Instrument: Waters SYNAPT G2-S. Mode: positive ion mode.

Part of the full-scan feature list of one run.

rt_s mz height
342 140.991 9.6e1
343 131.998 1.7e2
343 222.958 1.2e2
343 187.091 1.1e2
343 145.030 2.1e2
343 154.976 1.9e2
343 179.987 1.2e2
344 140.962 1.7e2
344 120.004 1.3e2
344 111.086 1.3e2
345 151.917 3.3e2
345 134.937 1.1e2
345 191.940 2.9e2
345 209.924 2.9e2
345 268.910 2.7e2
345 275.049 2.6e2
345 384.267 2.3e2
345 127.974 2.0e2
345 163.034 1.6e2
345 140.956 1.4e2
345 144.975 1.3e2
346 161.092 3.4e2
346 229.140 2.8e2
346 281.099 1.8e2
346 136.106 1.3e2
346 182.131 1.0e2
346 166.954 2.9e2
346 197.125 2.7e2
346 99.963 1.7e2
346 96.965 1.0e2
346 236.937 7.8e1
347 112.046 1.6e2
347 139.957 1.2e2
348 158.091 4.1e2
348 138.966 2.2e2
348 101.933 1.7e2
348 98.962 1.6e2
348 383.261 1.5e2
349 214.915 4.5e2
349 192.940 2.0e2
349 306.159 1.8e2
349 105.027 1.7e2
349 115.000 1.6e2
349 227.086 1.0e2
349 122.090 7.3e1
349 161.007 3.1e2
349 284.238 2.4e2
349 262.857 2.3e2
349 150.908 1.6e2
349 101.957 1.2e2
349 145.078 9.0e1
350 149.018 4.2e2
350 144.075 4.0e2
350 301.076 3.8e2
350 114.084 3.3e2
350 230.890 2.7e2
350 321.133 2.3e2
350 429.251 2.2e2
350 195.119 1.9e2
350 195.997 1.8e2
350 182.186 1.7e2
350 89.064 1.2e2
350 126.981 1.1e2
351 131.924 3.6e2
351 181.930 2.7e2
351 89.933 2.2e2
351 245.096 2.2e2
351 283.170 2.1e2
351 167.914 1.7e2
351 211.093 1.9e2
351 220.930 1.2e2
351 309.187 1.0e2
352 100.926 2.3e2
352 163.035 2.1e2
352 201.106 1.8e2
352 140.996 1.8e2
354 157.997 2.1e2
354 261.128 1.8e2
354 93.968 1.2e2
354 229.103 1.6e2
355 138.958 2.5e2
355 116.969 3.6e2
355 191.936 3.4e2
355 305.160 2.5e2
355 110.002 1.5e2
355 156.956 1.3e2
355 189.935 1.2e2
355 177.109 9.4e1
356 215.123 2.6e2
356 98.979 2.0e2
356 139.957 1.8e2
356 136.917 1.6e2
356 111.086 1.5e2
356 384.268 1.7e2
356 152.975 1.4e2
356 279.865 1.3e2
356 115.959 1.2e2
357 261.131 2.5e2
357 140.063 2.1e2
357 173.044 1.2e2
